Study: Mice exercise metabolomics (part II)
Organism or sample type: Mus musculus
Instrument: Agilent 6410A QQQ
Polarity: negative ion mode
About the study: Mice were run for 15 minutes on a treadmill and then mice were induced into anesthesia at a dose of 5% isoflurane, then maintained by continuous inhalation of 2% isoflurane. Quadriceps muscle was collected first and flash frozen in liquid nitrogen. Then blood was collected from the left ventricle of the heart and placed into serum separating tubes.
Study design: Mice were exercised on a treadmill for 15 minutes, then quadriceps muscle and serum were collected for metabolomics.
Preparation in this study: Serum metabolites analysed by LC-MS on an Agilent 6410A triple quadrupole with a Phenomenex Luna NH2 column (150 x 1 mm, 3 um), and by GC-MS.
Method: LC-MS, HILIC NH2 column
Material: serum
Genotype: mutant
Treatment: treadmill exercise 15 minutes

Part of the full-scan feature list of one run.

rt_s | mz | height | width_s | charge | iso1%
872 | 168.917 | 8.4e2 | 37 | - | -
873 | 387.121 | 2.5e3 | 11 | - | -
873 | 255.078 | 1.9e3 | 13 | - | -
873 | 276.855 | 8.2e2 | 48 | - | -
874 | 387.118 | 2.2e3 | 11 | - | -
875 | 225.103 | 1.2e3 | 8 | - | -
875 | 293.032 | 9.1e2 | 12 | - | -
875 | 210.923 | 8.8e2 | 20 | - | -
875 | 250.982 | 8.4e2 | 7 | - | -
876 | 154.944 | 2.4e3 | 6 | - | -
876 | 199.809 | 1.1e3 | 12 | - | -
876 | 246.820 | 8.6e2 | 11 | - | -
877 | 156.918 | 1.2e3 | 14 | - | -
877 | 386.730 | 8.3e2 | 9 | - | -
878 | 171.142 | 1.4e3 | 20 | - | -
878 | 173.009 | 8.9e2 | 9 | - | -
879 | 138.943 | 2.0e3 | 142 | - | -
881 | 192.957 | 9.9e2 | 19 | - | -
881 | 78.962 | 9.9e2 | 13 | - | -
882 | 156.992 | 2.4e3 | 79 | - | -
882 | 228.850 | 2.0e3 | 49 | - | -
882 | 114.928 | 1.2e3 | 25 | - | -
883 | 246.814 | 1.1e3 | 11 | - | -
883 | 489.276 | 8.5e2 | 46 | 1 | 45
884 | 292.832 | 1.5e3 | 8 | - | -
884 | 368.758 | 1.3e3 | 38 | - | -
885 | 220.890 | 2.5e3 | 42 | - | -
885 | 386.726 | 1.1e3 | 31 | - | -
885 | 199.806 | 1.1e3 | 30 | - | -
885 | 212.877 | 1.1e3 | 26 | - | -
885 | 256.240 | 9.3e2 | 35 | - | -
885 | 345.091 | 8.0e2 | 10 | - | -
886 | 108.904 | 2.2e3 | 62 | - | -
887 | 116.964 | 1.9e3 | 71 | - | -
887 | 230.847 | 1.7e3 | 34 | - | -
887 | 112.899 | 1.2e3 | 86 | - | -
888 | 157.125 | 1.8e3 | 32 | - | -
888 | 302.782 | 1.5e3 | 54 | - | -
888 | 134.929 | 1.2e3 | 13 | - | -
888 | 248.816 | 1.1e3 | 5 | - | -
889 | 310.795 | 3.0e3 | 50 | - | -
889 | 374.776 | 1.0e3 | 45 | - | -
889 | 270.852 | 9.2e2 | 27 | - | -
890 | 60.995 | 2.4e3 | 64 | - | -
890 | 292.829 | 1.4e3 | 39 | - | -
890 | 366.762 | 1.0e3 | 42 | - | -
890 | 171.138 | 9.3e2 | 18 | - | -
890 | 296.821 | 9.0e2 | 22 | - | -
890 | 276.993 | 8.8e2 | 6 | - | -
891 | 304.780 | 1.6e3 | 52 | - | -
891 | 239.037 | 1.4e3 | 9 | - | -
891 | 322.746 | 8.4e2 | 18 | - | -
892 | 312.793 | 1.9e3 | 53 | - | -
892 | 72.972 | 1.5e3 | 83 | - | -
893 | 294.823 | 1.7e3 | 61 | - | -
893 | 285.100 | 7.8e2 | 22 | - | -
894 | 997.015 | 8.6e2 | 114 | - | -
895 | 238.862 | 2.2e3 | 63 | - | -
895 | 261.057 | 1.0e3 | 20 | - | -
895 | 90.938 | 9.2e2 | 68 | - | -
896 | 114.927 | 1.6e3 | 38 | - | -
896 | 384.728 | 1.4e3 | 45 | - | -
896 | 156.916 | 1.3e3 | 32 | - | -
896 | 114.982 | 1.3e3 | 56 | - | -
896 | 172.884 | 1.0e3 | 16 | - | -
897 | 132.941 | 2.8e3 | 123 | - | -
897 | 188.905 | 1.5e3 | 83 | - | -
898 | 134.932 | 1.2e3 | 11 | - | -
898 | 210.920 | 9.8e2 | 9 | - | -
898 | 168.915 | 8.2e2 | 24 | - | -
899 | 325.022 | 1.5e3 | 8 | - | -
899 | 174.882 | 8.5e2 | 44 | - | -
900 | 339.036 | 1.2e3 | 37 | - | -
900 | 206.872 | 9.2e2 | 39 | - | -
900 | 320.749 | 8.4e2 | 44 | - | -
900 | 230.913 | 7.8e2 | 30 | - | -
901 | 110.901 | 2.2e3 | 73 | - | -
901 | 433.297 | 9.3e2 | 30 | - | -
902 | 172.883 | 1.1e3 | 27 | - | -
902 | 94.983 | 9.4e2 | 34 | - | -
902 | 442.688 | 7.9e2 | 14 | - | -
903 | 368.757 | 1.4e3 | 12 | - | -
903 | 489.281 | 8.2e2 | 5 | - | -
904 | 261.061 | 1.3e3 | 33 | - | -
904 | 198.909 | 1.2e3 | 18 | - | -
904 | 285.099 | 8.6e2 | 7 | - | -
904 | 208.076 | 7.9e2 | 8 | - | -
905 | 306.775 | 9.6e2 | 17 | - | -
905 | 246.816 | 8.8e2 | 18 | - | -
906 | 192.959 | 8.3e2 | 24 | - | -
908 | 331.111 | 1.0e3 | 8 | - | -
910 | 160.010 | 1.4e3 | 14 | - | -
910 | 143.110 | 1.2e3 | 98 | - | -
910 | 210.930 | 1.1e3 | 7 | - | -
911 | 254.072 | 1.7e3 | 4 | - | -
911 | 439.951 | 9.2e2 | 14 | - | -
911 | 310.058 | 8.6e2 | 8 | - | -
912 | 491.899 | 2.9e3 | 14 | 1 | 18
912 | 455.923 | 2.2e3 | 14 | 1 | 16
912 | 487.284 | 2.2e3 | 73 | - | -
